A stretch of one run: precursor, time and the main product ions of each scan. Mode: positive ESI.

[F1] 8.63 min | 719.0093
• 81.035 = 14
• 87.050 = 24
• 99.086 = 28
• 103.046 = 31
• 108.090 = 18
• 115.082 = 28
• 117.095 = 100
• 133.092 = 13
• 137.110 = 12
• 157.107 = 15
• 157.126 = 34
• 175.137 = 72
• 186.128 = 14
• 233.179 = 25
• 291.221 = 14
• 313.204 = 17
• 331.210 = 13
• 371.247 = 12
• 375.201 = 14
• 389.256 = 27
• 433.243 = 30
• 447.291 = 21
• 491.283 = 27
• 505.339 = 16
• 549.326 = 24
• 563.371 = 18
• 607.367 = 16
• 665.405 = 25

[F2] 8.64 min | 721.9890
• 87.050 = 20
• 99.086 = 49
• 103.043 = 42
• 108.090 = 20
• 115.079 = 29
• 117.095 = 100
• 133.091 = 24
• 157.109 = 36
• 157.123 = 34
• 175.136 = 88
• 177.115 = 21
• 186.127 = 22
• 215.146 = 17
• 233.178 = 58
• 313.200 = 17
• 317.161 = 20
• 331.213 = 28
• 375.199 = 24
• 389.254 = 30
• 433.246 = 36
• 447.296 = 32
• 491.278 = 22
• 505.338 = 22
• 549.321 = 31
• 563.381 = 15
• 607.369 = 35
• 665.413 = 33
• 679.475 = 16

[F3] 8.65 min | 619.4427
• 87.049 = 38
• 89.065 = 34
• 99.086 = 40
• 108.093 = 43
• 115.082 = 43
• 117.095 = 98
• 133.090 = 54
• 137.112 = 22
• 157.127 = 56
• 175.138 = 100
• 177.113 = 27
• 233.177 = 30
• 291.220 = 23
• 313.203 = 28
• 371.242 = 25
• 389.248 = 44
• 437.233 = 19
• 447.294 = 51
• 448.300 = 24
• 477.993 = 27
• 491.288 = 18
• 505.340 = 39
• 506.339 = 20
• 540.009 = 77
• 542.336 = 17
• 563.375 = 21
• 597.347 = 38
• 617.460 = 28

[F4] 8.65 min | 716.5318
• 87.049 = 20
• 103.045 = 33
• 108.092 = 46
• 115.080 = 39
• 117.096 = 77
• 137.112 = 24
• 157.109 = 36
• 161.085 = 38
• 175.137 = 100
• 186.128 = 28
• 233.177 = 43
• 244.165 = 16
• 313.200 = 23
• 331.208 = 32
• 375.204 = 24
• 389.249 = 49
• 433.242 = 32
• 447.299 = 39
• 491.284 = 27
• 505.334 = 26
• 549.328 = 33
• 607.371 = 18
• 665.408 = 34
• 713.463 = 75
• 713.796 = 66
• 714.119 = 17
• 714.480 = 99
• 714.983 = 62

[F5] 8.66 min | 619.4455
• 59.057 = 13
• 87.050 = 36
• 99.085 = 22
• 108.091 = 20
• 115.079 = 17
• 117.095 = 100
• 133.092 = 39
• 157.127 = 28
• 175.138 = 53
• 177.117 = 19
• 233.178 = 30
• 313.200 = 13
• 331.216 = 20
• 389.253 = 29
• 426.255 = 22
• 447.300 = 36
• 475.996 = 12
• 477.992 = 14
• 481.260 = 21
• 484.297 = 15
• 505.345 = 36
• 539.305 = 39
• 540.008 = 39
• 558.025 = 15
• 563.389 = 14
• 571.359 = 14
• 597.348 = 20
• 600.382 = 15

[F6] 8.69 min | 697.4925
• 87.048 = 16
• 89.063 = 17
• 99.084 = 21
• 108.092 = 12
• 115.079 = 21
• 117.057 = 16
• 117.095 = 100
• 118.101 = 15
• 133.090 = 30
• 157.108 = 14
• 157.126 = 20
• 175.137 = 57
• 177.117 = 13
• 186.126 = 13
• 233.179 = 34
• 313.206 = 11
• 349.187 = 11
• 371.243 = 11
• 389.215 = 23
• 389.252 = 25
• 447.260 = 14
• 447.291 = 25
• 505.304 = 24
• 563.343 = 11
• 621.390 = 15
• 670.465 = 17
• 679.429 = 20
• 680.430 = 11

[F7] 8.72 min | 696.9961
• 81.037 = 16
• 87.050 = 21
• 99.086 = 35
• 108.091 = 16
• 115.080 = 19
• 117.058 = 30
• 117.096 = 100
• 118.098 = 15
• 133.090 = 16
• 157.108 = 31
• 175.102 = 17
• 175.137 = 62
• 177.121 = 18
• 186.127 = 21
• 233.178 = 43
• 331.178 = 14
• 371.246 = 16
• 389.217 = 28
• 389.253 = 35
• 447.256 = 38
• 447.292 = 21
• 448.260 = 16
• 487.325 = 17
• 505.304 = 41
• 563.341 = 31
• 621.384 = 28
• 670.462 = 19
• 679.430 = 22

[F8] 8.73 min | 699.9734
• 87.048 = 5
• 99.085 = 5
• 115.082 = 5
• 117.061 = 5
• 117.096 = 11
• 133.091 = 5
• 157.125 = 5
• 175.138 = 9
• 177.117 = 3
• 186.127 = 3
• 233.177 = 6
• 313.203 = 5
• 331.209 = 4
• 389.213 = 4
• 389.253 = 6
• 445.286 = 3
• 447.261 = 7
• 448.259 = 3
• 448.297 = 3
• 505.295 = 5
• 505.332 = 5
• 506.305 = 3
• 563.344 = 5
• 564.350 = 3
• 621.385 = 5
• 670.969 = 4
• 679.426 = 6
• 699.963 = 100

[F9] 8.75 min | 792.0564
• 81.038 = 19
• 87.051 = 16
• 99.086 = 28
• 103.045 = 22
• 108.092 = 17
• 115.079 = 28
• 117.095 = 100
• 133.090 = 19
• 137.110 = 15
• 157.108 = 28
• 157.127 = 41
• 166.128 = 14
• 175.136 = 69
• 186.128 = 25
• 215.152 = 18
• 233.178 = 50
• 244.169 = 13
• 291.219 = 15
• 313.201 = 17
• 389.252 = 23
• 447.297 = 25
• 505.333 = 19
• 521.293 = 13
• 579.337 = 23
• 637.377 = 18
• 695.422 = 21
• 753.460 = 20
• 788.524 = 18

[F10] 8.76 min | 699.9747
• 87.049 = 5
• 99.085 = 10
• 115.081 = 6
• 117.059 = 11
• 117.095 = 21
• 131.074 = 6
• 133.090 = 9
• 157.108 = 10
• 157.127 = 7
• 175.102 = 6
• 175.137 = 19
• 177.120 = 11
• 215.148 = 5
• 313.202 = 6
• 331.210 = 6
• 389.253 = 5
• 447.256 = 8
• 447.292 = 15
• 505.330 = 10
• 563.341 = 9
• 563.382 = 7
• 621.397 = 5
• 639.759 = 6
• 670.972 = 6
• 697.083 = 7
• 698.424 = 5
• 698.471 = 6
• 699.967 = 100

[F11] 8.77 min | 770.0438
• 99.085 = 33
• 103.043 = 33
• 108.091 = 25
• 115.081 = 39
• 117.096 = 100
• 147.071 = 31
• 157.128 = 46
• 159.141 = 17
• 175.137 = 99
• 186.128 = 46
• 205.111 = 19
• 215.152 = 17
• 233.180 = 77
• 291.216 = 20
• 331.213 = 16
• 361.188 = 18
• 371.246 = 16
• 389.253 = 42
• 419.230 = 28
• 447.297 = 29
• 477.268 = 26
• 505.339 = 32
• 535.313 = 29
• 563.376 = 24
• 593.348 = 21
• 651.403 = 29
• 709.435 = 39
• 767.476 = 35

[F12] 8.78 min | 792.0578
• 87.050 = 17
• 99.087 = 16
• 108.091 = 21
• 115.081 = 26
• 117.095 = 100
• 133.090 = 17
• 137.111 = 13
• 157.128 = 22
• 163.103 = 16
• 166.131 = 15
• 175.137 = 71
• 186.126 = 32
• 215.150 = 17
• 233.178 = 49
• 291.220 = 18
• 389.256 = 18
• 405.211 = 14
• 447.295 = 30
• 505.338 = 31
• 521.300 = 12
• 579.333 = 19
• 621.427 = 16
• 637.384 = 17
• 695.420 = 17
• 737.505 = 12
• 788.030 = 19
• 788.530 = 34
• 789.041 = 14

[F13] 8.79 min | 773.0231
• 87.050 = 29
• 99.086 = 43
• 103.043 = 30
• 108.091 = 23
• 115.081 = 37
• 117.096 = 100
• 157.108 = 26
• 157.128 = 52
• 175.136 = 91
• 177.120 = 22
• 186.128 = 55
• 205.112 = 24
• 233.177 = 61
• 313.202 = 35
• 331.213 = 33
• 361.184 = 27
• 371.243 = 21
• 389.256 = 46
• 419.227 = 36
• 447.295 = 56
• 477.273 = 25
• 505.339 = 48
• 535.309 = 24
• 593.349 = 29
• 651.395 = 62
• 709.437 = 43
• 767.478 = 40
• 768.475 = 22

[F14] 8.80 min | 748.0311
• 87.049 = 11
• 99.086 = 27
• 103.044 = 16
• 108.092 = 14
• 115.078 = 11
• 117.096 = 47
• 133.090 = 11
• 157.109 = 10
• 157.129 = 21
• 161.086 = 9
• 175.137 = 42
• 186.129 = 20
• 233.177 = 23
• 291.220 = 10
• 331.212 = 11
• 389.252 = 20
• 433.243 = 10
• 447.295 = 11
• 491.285 = 13
• 549.324 = 13
• 563.376 = 12
• 607.370 = 14
• 665.408 = 15
• 744.847 = 61
• 745.186 = 100
• 745.519 = 72
• 745.853 = 36
• 746.187 = 13

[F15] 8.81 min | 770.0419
• 87.049 = 22
• 89.066 = 19
• 99.085 = 35
• 103.043 = 19
• 108.090 = 18
• 115.080 = 26
• 117.095 = 100
• 147.068 = 15
• 157.110 = 17
• 157.127 = 41
• 166.132 = 14
• 175.137 = 78
• 186.128 = 29
• 205.109 = 15
• 233.179 = 59
• 291.217 = 18
• 389.253 = 25
• 419.225 = 22
• 447.293 = 30
• 505.336 = 25
• 535.308 = 27
• 563.374 = 14
• 593.355 = 24
• 651.402 = 21
• 709.415 = 16
• 766.516 = 24
• 767.018 = 21
• 767.506 = 15

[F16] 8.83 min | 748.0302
• 87.050 = 17
• 99.084 = 10
• 103.044 = 20
• 115.080 = 19
• 117.096 = 46
• 137.113 = 11
• 157.125 = 19
• 175.136 = 33
• 177.119 = 10
• 186.130 = 12
• 233.181 = 18
• 331.213 = 14
• 385.241 = 13
• 389.254 = 14
• 433.243 = 12
• 447.288 = 12
• 491.289 = 10
• 505.337 = 20
• 549.326 = 16
• 563.381 = 14
• 607.373 = 12
• 665.418 = 14
• 723.452 = 13
• 744.847 = 89
• 745.184 = 100
• 745.518 = 100
• 745.848 = 46
• 746.187 = 13

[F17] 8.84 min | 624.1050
• 99.084 = 5
• 115.080 = 11
• 117.096 = 16
• 133.090 = 9
• 157.126 = 8
• 175.138 = 13
• 313.204 = 6
• 331.216 = 6
• 389.250 = 11
• 447.299 = 9
• 505.336 = 9
• 540.010 = 10
• 551.336 = 4
• 563.377 = 4
• 611.358 = 5
• 621.414 = 5
• 622.031 = 100

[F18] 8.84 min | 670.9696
• 81.037 = 3
• 99.085 = 4
• 115.081 = 5
• 117.096 = 15
• 157.108 = 8
• 157.128 = 4
• 175.137 = 10
• 186.130 = 5
• 233.179 = 7
• 291.220 = 2
• 313.200 = 5
• 331.215 = 4
• 371.244 = 4
• 389.255 = 13
• 390.257 = 3
• 445.281 = 3
• 447.293 = 15
• 448.292 = 4
• 503.331 = 3
• 505.340 = 11
• 506.337 = 2
• 563.379 = 8
• 564.378 = 6
• 621.419 = 7
• 622.419 = 3
• 668.412 = 2
• 669.438 = 9
• 670.960 = 100

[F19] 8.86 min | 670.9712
• 87.050 = 28
• 99.087 = 17
• 115.082 = 18
• 117.096 = 100
• 131.075 = 19
• 157.108 = 37
• 175.137 = 66
• 186.130 = 30
• 215.150 = 23
• 233.176 = 52
• 244.169 = 22
• 255.158 = 19
• 313.203 = 39
• 331.212 = 32
• 371.237 = 23
• 389.255 = 61
• 390.260 = 28
• 447.295 = 96
• 448.302 = 28
• 487.322 = 19
• 505.335 = 88
• 506.332 = 15
• 561.365 = 18
• 563.380 = 59
• 564.378 = 34
• 621.416 = 68
• 622.425 = 14
• 669.442 = 52

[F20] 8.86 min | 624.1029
• 87.049 = 7
• 89.065 = 7
• 99.084 = 6
• 115.079 = 8
• 117.095 = 14
• 133.090 = 6
• 157.127 = 5
• 175.137 = 11
• 177.119 = 5
• 233.179 = 5
• 255.161 = 5
• 313.196 = 5
• 331.212 = 4
• 371.241 = 5
• 375.229 = 5
• 389.252 = 13
• 437.233 = 5
• 447.295 = 13
• 448.302 = 5
• 495.279 = 5
• 505.335 = 7
• 540.010 = 9
• 553.326 = 6
• 558.013 = 8
• 563.380 = 7
• 611.358 = 7
• 621.421 = 7
• 622.031 = 100

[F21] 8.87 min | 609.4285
• 87.051 = 23
• 89.065 = 35
• 99.084 = 28
• 115.082 = 23
• 117.096 = 100
• 133.092 = 72
• 137.113 = 15
• 157.127 = 20
• 175.137 = 46
• 177.117 = 17
• 186.131 = 16
• 221.140 = 22
• 313.207 = 25
• 331.212 = 21
• 361.222 = 14
• 389.249 = 47
• 393.210 = 44
• 417.269 = 15
• 429.276 = 16
• 447.287 = 38
• 451.253 = 16
• 487.326 = 14
• 495.281 = 14
• 505.334 = 20
• 527.338 = 14
• 545.371 = 17
• 563.377 = 24
• 567.336 = 24

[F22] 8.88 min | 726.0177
• 81.038 = 14
• 87.050 = 33
• 99.086 = 34
• 108.092 = 44
• 115.081 = 39
• 117.058 = 25
• 117.096 = 100
• 133.091 = 32
• 157.108 = 13
• 157.126 = 43
• 175.138 = 87
• 186.127 = 25
• 233.145 = 16
• 233.179 = 64
• 291.223 = 15
• 313.199 = 14
• 331.212 = 22
• 371.243 = 13
• 389.215 = 18
• 389.259 = 29
• 447.254 = 27
• 447.292 = 27
• 505.308 = 14
• 505.334 = 20
• 563.355 = 18
• 621.385 = 19
• 622.383 = 13
• 679.427 = 25

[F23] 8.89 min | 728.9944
• 87.050 = 6
• 99.087 = 6
• 108.091 = 5
• 115.080 = 6
• 117.061 = 5
• 117.095 = 20
• 137.112 = 4
• 157.109 = 7
• 157.125 = 6
• 175.138 = 23
• 176.140 = 4
• 186.128 = 9
• 215.152 = 4
• 233.177 = 9
• 313.200 = 5
• 331.209 = 4
• 371.240 = 5
• 389.214 = 5
• 389.252 = 9
• 429.284 = 4
• 447.261 = 6
• 447.294 = 8
• 505.301 = 5
• 505.339 = 7
• 563.378 = 5
• 621.390 = 6
• 679.449 = 5
• 728.986 = 100

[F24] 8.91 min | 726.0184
• 87.050 = 31
• 99.086 = 44
• 108.091 = 48
• 115.081 = 46
• 117.060 = 15
• 117.095 = 100
• 118.098 = 12
• 137.109 = 16
• 157.126 = 36
• 166.133 = 14
• 175.137 = 74
• 186.129 = 12
• 197.115 = 11
• 233.178 = 46
• 234.182 = 11
• 291.217 = 16
• 313.199 = 15
• 331.215 = 18
• 389.253 = 23
• 447.260 = 21
• 505.310 = 19
• 505.329 = 21
• 563.343 = 11
• 564.392 = 12
• 621.386 = 24
• 679.432 = 21
• 722.487 = 20
• 722.988 = 11

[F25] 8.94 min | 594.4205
• 81.036 = 25
• 87.050 = 43
• 89.066 = 52
• 99.087 = 29
• 115.079 = 31
• 117.096 = 83
• 133.091 = 82
• 144.081 = 24
• 157.128 = 36
• 175.137 = 100
• 233.178 = 33
• 255.159 = 26
• 313.201 = 43
• 327.205 = 25
• 331.211 = 44
• 349.185 = 67
• 371.240 = 34
• 389.253 = 87
• 390.261 = 31
• 418.258 = 29
• 429.281 = 35
• 447.288 = 91
• 505.332 = 72
• 523.310 = 35
• 563.380 = 69
• 581.355 = 56
• 592.136 = 25
• 592.389 = 37

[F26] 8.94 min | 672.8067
• 89.065 = 14
• 99.086 = 19
• 115.082 = 17
• 117.097 = 53
• 133.091 = 34
• 144.081 = 9
• 157.127 = 16
• 166.096 = 10
• 173.107 = 8
• 175.137 = 28
• 177.115 = 22
• 221.141 = 8
• 389.254 = 10
• 391.234 = 8
• 393.214 = 9
• 447.297 = 12
• 449.276 = 9
• 477.302 = 10
• 505.332 = 10
• 563.376 = 9
• 609.384 = 9
• 639.391 = 10
• 669.443 = 25
• 669.954 = 19
• 670.459 = 100
• 670.698 = 13
• 670.898 = 8
• 670.957 = 80

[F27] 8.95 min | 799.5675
• 99.085 = 30
• 103.045 = 12
• 108.092 = 14
• 115.080 = 28
• 117.096 = 100
• 137.110 = 13
• 157.108 = 21
• 157.128 = 38
• 175.138 = 73
• 186.129 = 26
• 205.111 = 13
• 233.178 = 30
• 291.222 = 15
• 313.200 = 13
• 389.252 = 34
• 419.231 = 11
• 447.290 = 17
• 477.270 = 12
• 505.337 = 13
• 535.312 = 12
• 563.372 = 14
• 593.355 = 18
• 651.398 = 13
• 679.466 = 15
• 709.435 = 18
• 767.485 = 23
• 796.176 = 11
• 796.521 = 15

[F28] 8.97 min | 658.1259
• 87.049 = 25
• 89.066 = 23
• 99.085 = 27
• 108.090 = 13
• 115.080 = 40
• 117.096 = 100
• 133.091 = 42
• 157.126 = 41
• 173.104 = 14
• 175.137 = 61
• 177.116 = 15
• 197.121 = 13
• 233.178 = 21
• 331.207 = 16
• 363.199 = 13
• 389.253 = 24
• 447.295 = 21
• 463.289 = 23
• 491.291 = 16
• 505.339 = 15
• 507.321 = 13
• 563.378 = 16
• 565.356 = 14
• 593.391 = 16
• 621.414 = 14
• 623.392 = 13
• 625.369 = 15
• 637.415 = 14

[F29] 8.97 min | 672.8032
• 87.048 = 18
• 89.064 = 10
• 99.086 = 16
• 115.079 = 14
• 117.096 = 51
• 118.098 = 10
• 133.089 = 27
• 157.127 = 21
• 175.138 = 26
• 177.117 = 21
• 233.178 = 30
• 313.198 = 11
• 389.253 = 17
• 391.231 = 10
• 429.281 = 10
• 447.292 = 15
• 448.294 = 10
• 477.293 = 11
• 505.333 = 17
• 525.282 = 11
• 563.374 = 22
• 641.374 = 13
• 655.383 = 10
• 669.438 = 16
• 669.771 = 9
• 669.943 = 12
• 670.454 = 100
• 670.957 = 67

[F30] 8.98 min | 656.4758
• 87.049 = 31
• 89.066 = 31
• 99.084 = 22
• 108.091 = 19
• 115.081 = 41
• 117.096 = 100
• 133.090 = 70
• 137.112 = 18
• 144.081 = 23
• 157.124 = 29
• 175.137 = 88
• 177.116 = 35
• 233.178 = 20
• 313.197 = 18
• 349.188 = 20
• 389.249 = 33
• 391.231 = 19
• 407.228 = 20
• 447.295 = 44
• 451.262 = 21
• 463.272 = 18
• 505.340 = 21
• 563.375 = 19
• 579.374 = 19
• 595.370 = 28
• 621.421 = 20
• 625.380 = 19
• 654.412 = 20

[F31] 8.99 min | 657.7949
• 87.049 = 24
• 89.065 = 35
• 99.085 = 35
• 115.080 = 56
• 117.095 = 100
• 133.091 = 56
• 144.081 = 27
• 157.126 = 31
• 166.093 = 32
• 175.136 = 86
• 177.115 = 33
• 186.129 = 26
• 233.177 = 30
• 375.239 = 22
• 389.251 = 41
• 393.212 = 20
• 421.242 = 18
• 433.277 = 19
• 447.297 = 66
• 491.311 = 27
• 505.333 = 38
• 535.343 = 23
• 563.376 = 46
• 607.398 = 25
• 621.416 = 27
• 651.430 = 23
• 653.403 = 19
• 655.382 = 36

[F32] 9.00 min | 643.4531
• 87.048 = 24
• 99.085 = 40
• 115.080 = 52
• 117.094 = 89
• 133.091 = 100
• 157.127 = 42
• 175.137 = 79
• 177.116 = 35
• 233.180 = 31
• 291.219 = 25
• 313.200 = 21
• 375.239 = 21
• 389.247 = 35
• 405.247 = 26
• 419.265 = 28
• 435.256 = 25
• 447.286 = 29
• 463.283 = 20
• 477.303 = 23
• 479.283 = 26
• 493.300 = 22
• 505.331 = 19
• 521.327 = 19
• 523.314 = 23
• 563.382 = 22
• 609.383 = 20
• 621.425 = 23
• 623.398 = 26

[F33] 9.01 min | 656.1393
• 87.049 = 24
• 89.064 = 36
• 99.085 = 30
• 115.080 = 31
• 117.096 = 100
• 133.090 = 55
• 144.082 = 20
• 157.127 = 62
• 166.094 = 21
• 175.139 = 70
• 177.119 = 43
• 233.179 = 56
• 255.159 = 22
• 313.202 = 27
• 375.236 = 21
• 389.248 = 36
• 426.252 = 23
• 433.278 = 25
• 445.281 = 20
• 447.296 = 54
• 481.261 = 27
• 505.334 = 52
• 513.318 = 24
• 539.305 = 34
• 563.380 = 28
• 597.351 = 26
• 653.394 = 22
• 654.092 = 25

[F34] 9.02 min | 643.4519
• 87.050 = 34
• 89.066 = 25
• 97.070 = 24
• 108.090 = 21
• 115.081 = 48
• 117.096 = 100
• 133.090 = 54
• 144.081 = 21
• 157.128 = 36
• 175.137 = 92
• 177.117 = 36
• 233.178 = 40
• 331.209 = 21
• 361.224 = 25
• 389.253 = 27
• 419.262 = 32
• 447.295 = 41
• 448.301 = 20
• 477.300 = 22
• 491.312 = 31
• 495.279 = 21
• 505.331 = 53
• 521.326 = 31
• 535.344 = 24
• 549.852 = 21
• 563.375 = 32
• 611.360 = 34
• 621.421 = 37

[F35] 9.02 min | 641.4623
• 87.049 = 41
• 89.065 = 46
• 99.085 = 47
• 108.093 = 24
• 115.080 = 44
• 117.096 = 100
• 133.090 = 62
• 144.082 = 21
• 157.128 = 51
• 166.093 = 19
• 175.136 = 88
• 177.116 = 45
• 188.108 = 19
• 233.178 = 54
• 331.212 = 21
• 371.238 = 20
• 375.239 = 19
• 389.247 = 47
• 405.247 = 20
• 433.267 = 28
• 437.236 = 19
• 447.291 = 48
• 463.288 = 22
• 505.333 = 39
• 549.362 = 23
• 563.372 = 35
• 611.365 = 21
• 639.403 = 42

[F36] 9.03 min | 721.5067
• 87.050 = 18
• 89.065 = 25
• 99.086 = 41
• 108.090 = 21
• 115.080 = 44
• 117.095 = 100
• 133.091 = 59
• 144.084 = 17
• 157.127 = 54
• 166.094 = 27
• 175.138 = 86
• 177.118 = 34
• 186.127 = 15
• 233.177 = 32
• 291.219 = 16
• 349.187 = 21
• 371.243 = 15
• 389.252 = 15
• 391.234 = 17
• 437.243 = 15
• 447.297 = 27
• 551.337 = 16
• 653.425 = 18
• 667.420 = 22
• 668.430 = 15
• 669.401 = 21
• 711.453 = 18
• 718.489 = 32

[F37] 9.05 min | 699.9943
• 81.036 = 16
• 87.050 = 14
• 99.085 = 24
• 115.080 = 31
• 117.096 = 99
• 133.091 = 28
• 157.107 = 21
• 157.127 = 37
• 175.137 = 94
• 177.116 = 13
• 186.128 = 19
• 233.177 = 36
• 313.202 = 25
• 331.210 = 31
• 389.253 = 88
• 390.256 = 18
• 447.296 = 100
• 503.320 = 17
• 505.338 = 92
• 506.338 = 20
• 563.378 = 70
• 564.382 = 17
• 619.407 = 13
• 621.420 = 54
• 679.463 = 34
• 680.458 = 15
• 698.112 = 36
• 698.453 = 55

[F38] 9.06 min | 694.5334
• 87.048 = 12
• 99.085 = 26
• 108.092 = 19
• 115.080 = 28
• 117.095 = 100
• 133.089 = 30
• 157.109 = 28
• 157.126 = 39
• 175.137 = 80
• 177.118 = 15
• 186.127 = 15
• 215.150 = 15
• 233.179 = 41
• 291.219 = 16
• 313.201 = 26
• 331.209 = 14
• 371.243 = 20
• 387.239 = 12
• 389.254 = 39
• 447.292 = 40
• 448.303 = 12
• 505.334 = 41
• 561.370 = 12
• 563.377 = 37
• 621.416 = 36
• 679.455 = 20
• 691.435 = 24
• 692.967 = 14

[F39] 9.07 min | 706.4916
• 87.049 = 35
• 89.066 = 51
• 99.086 = 30
• 108.091 = 17
• 115.080 = 51
• 117.095 = 100
• 133.091 = 81
• 144.082 = 24
• 151.090 = 18
• 157.127 = 23
• 175.137 = 74
• 177.116 = 43
• 233.180 = 29
• 305.156 = 14
• 389.243 = 16
• 393.215 = 23
• 447.294 = 17
• 465.266 = 14
• 563.369 = 14
• 579.378 = 17
• 609.379 = 16
• 667.423 = 14
• 669.392 = 15
• 670.458 = 14
• 670.956 = 14
• 681.438 = 22
• 695.452 = 17
• 697.432 = 21

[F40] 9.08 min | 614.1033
• 89.065 = 37
• 99.086 = 39
• 115.079 = 29
• 117.096 = 100
• 133.091 = 51
• 175.137 = 60
• 177.115 = 34
• 223.066 = 39
• 233.179 = 41
• 285.013 = 47
• 299.067 = 24
• 313.203 = 21
• 331.211 = 20
• 349.188 = 20
• 355.072 = 92
• 356.074 = 52
• 371.102 = 33
• 371.240 = 22
• 389.254 = 54
• 393.210 = 29
• 407.224 = 22
• 447.290 = 46
• 505.329 = 38
• 563.378 = 35
• 581.351 = 31
• 611.390 = 55
• 611.894 = 45
• 612.399 = 24

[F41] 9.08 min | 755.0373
• 87.050 = 19
• 99.086 = 26
• 108.090 = 14
• 115.080 = 36
• 117.060 = 13
• 117.096 = 100
• 137.111 = 12
• 157.125 = 34
• 175.138 = 53
• 233.178 = 33
• 244.169 = 11
• 273.194 = 12
• 331.209 = 14
• 389.213 = 12
• 389.255 = 25
• 447.261 = 17
• 447.293 = 36
• 505.300 = 13
• 505.336 = 23
• 563.362 = 17
• 679.417 = 21
• 737.469 = 13
• 751.508 = 12
• 752.007 = 15
• 752.152 = 16
• 752.489 = 18
• 752.827 = 22
• 753.478 = 12

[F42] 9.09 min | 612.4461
• 87.050 = 23
• 89.064 = 21
• 99.085 = 31
• 108.092 = 18
• 115.080 = 23
• 117.096 = 65
• 133.091 = 30
• 144.081 = 18
• 157.124 = 21
• 175.138 = 42
• 223.065 = 36
• 225.049 = 16
• 233.179 = 24
• 285.013 = 54
• 299.064 = 25
• 331.206 = 17
• 355.072 = 100
• 356.073 = 34
• 357.069 = 16
• 359.033 = 26
• 371.108 = 26
• 389.247 = 37
• 447.294 = 39
• 476.301 = 17
• 505.337 = 32
• 523.311 = 23
• 563.378 = 23
• 581.351 = 16

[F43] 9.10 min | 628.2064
• 73.053 = 8
• 91.063 = 6
• 117.096 = 6
• 149.049 = 7
• 167.059 = 10
• 223.067 = 55
• 224.069 = 11
• 225.047 = 29
• 226.047 = 5
• 267.002 = 8
• 281.054 = 10
• 285.013 = 44
• 286.013 = 12
• 287.011 = 6
• 297.086 = 8
• 299.065 = 55
• 300.066 = 16
• 301.063 = 8
• 355.072 = 100
• 356.073 = 37
• 357.071 = 19
• 359.031 = 28
• 360.030 = 8
• 361.029 = 6
• 371.103 = 22
• 372.104 = 7
• 373.090 = 6
• 429.089 = 10

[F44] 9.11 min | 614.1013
• 87.050 = 26
• 89.066 = 30
• 115.080 = 30
• 117.096 = 100
• 133.092 = 38
• 157.127 = 21
• 175.138 = 60
• 223.068 = 31
• 233.178 = 33
• 285.013 = 38
• 299.064 = 20
• 313.200 = 20
• 349.189 = 31
• 355.074 = 91
• 359.031 = 26
• 371.102 = 35
• 371.241 = 30
• 389.252 = 64
• 407.228 = 36
• 418.257 = 20
• 447.293 = 71
• 505.338 = 70
• 506.343 = 22
• 523.318 = 21
• 563.375 = 33
• 581.354 = 26
• 611.381 = 21
• 611.900 = 28

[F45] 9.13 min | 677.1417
• 87.050 = 36
• 89.065 = 40
• 99.086 = 45
• 108.093 = 18
• 115.080 = 43
• 117.096 = 100
• 133.090 = 58
• 157.127 = 35
• 175.138 = 54
• 177.117 = 38
• 233.176 = 33
• 349.187 = 20
• 377.216 = 16
• 389.254 = 21
• 393.211 = 16
• 405.244 = 18
• 447.292 = 33
• 476.295 = 16
• 477.308 = 17
• 479.285 = 21
• 505.331 = 16
• 507.321 = 20
• 579.369 = 19
• 609.379 = 21
• 637.415 = 20
• 651.430 = 23
• 653.410 = 18
• 674.441 = 24

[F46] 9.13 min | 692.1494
• 87.049 = 19
• 89.065 = 33
• 99.085 = 46
• 115.080 = 50
• 117.096 = 100
• 133.089 = 69
• 144.082 = 27
• 157.127 = 35
• 166.093 = 23
• 175.136 = 78
• 177.116 = 58
• 233.178 = 55
• 347.205 = 17
• 349.185 = 16
• 389.253 = 23
• 447.295 = 37
• 449.277 = 22
• 463.292 = 20
• 477.294 = 25
• 505.341 = 27
• 535.343 = 17
• 563.372 = 25
• 593.388 = 17
• 621.419 = 23
• 651.434 = 16
• 665.445 = 20
• 681.437 = 21
• 688.784 = 17

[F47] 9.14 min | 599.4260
• 87.050 = 28
• 89.066 = 41
• 99.086 = 45
• 108.087 = 26
• 115.080 = 42
• 117.096 = 81
• 133.090 = 43
• 157.126 = 29
• 175.138 = 86
• 233.178 = 44
• 313.200 = 59
• 331.212 = 57
• 363.202 = 43
• 367.223 = 34
• 377.217 = 29
• 389.255 = 79
• 396.239 = 27
• 421.246 = 38
• 429.289 = 25
• 447.294 = 100
• 454.290 = 30
• 479.284 = 42
• 505.336 = 71
• 512.328 = 37
• 537.318 = 34
• 563.379 = 69
• 595.368 = 46
• 596.381 = 32

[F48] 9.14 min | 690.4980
• 87.050 = 33
• 89.065 = 27
• 99.084 = 20
• 108.092 = 16
• 115.081 = 30
• 117.096 = 100
• 133.090 = 54
• 157.126 = 36
• 175.137 = 81
• 177.115 = 30
• 188.108 = 14
• 233.178 = 32
• 291.222 = 14
• 313.201 = 15
• 375.241 = 17
• 389.249 = 26
• 433.275 = 16
• 447.293 = 26
• 491.321 = 16
• 505.336 = 28
• 535.345 = 19
• 563.375 = 19
• 583.328 = 15
• 621.425 = 25
• 679.461 = 21
• 688.114 = 34
• 688.449 = 22
• 688.774 = 25

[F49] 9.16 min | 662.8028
• 87.050 = 26
• 89.066 = 33
• 99.085 = 52
• 108.091 = 23
• 115.080 = 34
• 117.096 = 100
• 133.091 = 66
• 144.081 = 20
• 157.127 = 28
• 175.137 = 66
• 177.114 = 37
• 233.176 = 29
• 333.194 = 19
• 389.254 = 36
• 405.250 = 22
• 477.305 = 24
• 493.300 = 23
• 505.332 = 24
• 581.352 = 22
• 609.390 = 19
• 623.402 = 23
• 639.402 = 26
• 651.418 = 23
• 653.415 = 25
• 659.447 = 20
• 659.698 = 35
• 659.940 = 28
• 660.194 = 26

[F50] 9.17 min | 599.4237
• 87.050 = 45
• 99.086 = 32
• 115.081 = 27
• 117.095 = 100
• 133.093 = 27
• 157.126 = 29
• 175.137 = 48
• 177.118 = 22
• 233.174 = 23
• 305.160 = 34
• 313.200 = 26
• 331.214 = 33
• 363.199 = 32
• 371.246 = 34
• 389.255 = 82
• 390.256 = 26
• 421.244 = 33
• 425.266 = 27
• 447.295 = 56
• 448.294 = 19
• 454.293 = 21
• 479.290 = 28
• 505.337 = 68
• 506.341 = 24
• 563.378 = 33
• 564.381 = 23
• 595.368 = 58
• 596.383 = 27

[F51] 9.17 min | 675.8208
• 87.050 = 49
• 89.065 = 46
• 99.086 = 45
• 115.080 = 51
• 117.096 = 91
• 133.091 = 65
• 144.081 = 20
• 157.126 = 52
• 175.138 = 100
• 177.119 = 36
• 233.178 = 42
• 291.215 = 20
• 313.200 = 33
• 375.229 = 20
• 389.250 = 40
• 393.211 = 23
• 433.271 = 28
• 447.293 = 50
• 481.263 = 30
• 491.327 = 26
• 505.338 = 33
• 549.357 = 22
• 563.382 = 29
• 593.386 = 27
• 621.415 = 38
• 655.391 = 32
• 673.434 = 26
• 674.104 = 24

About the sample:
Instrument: impact
Study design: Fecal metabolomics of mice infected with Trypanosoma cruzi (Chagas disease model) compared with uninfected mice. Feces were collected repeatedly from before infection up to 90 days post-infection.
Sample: method: LC-MS C18 positive ESI, maXis Impact; run type: pooled QC
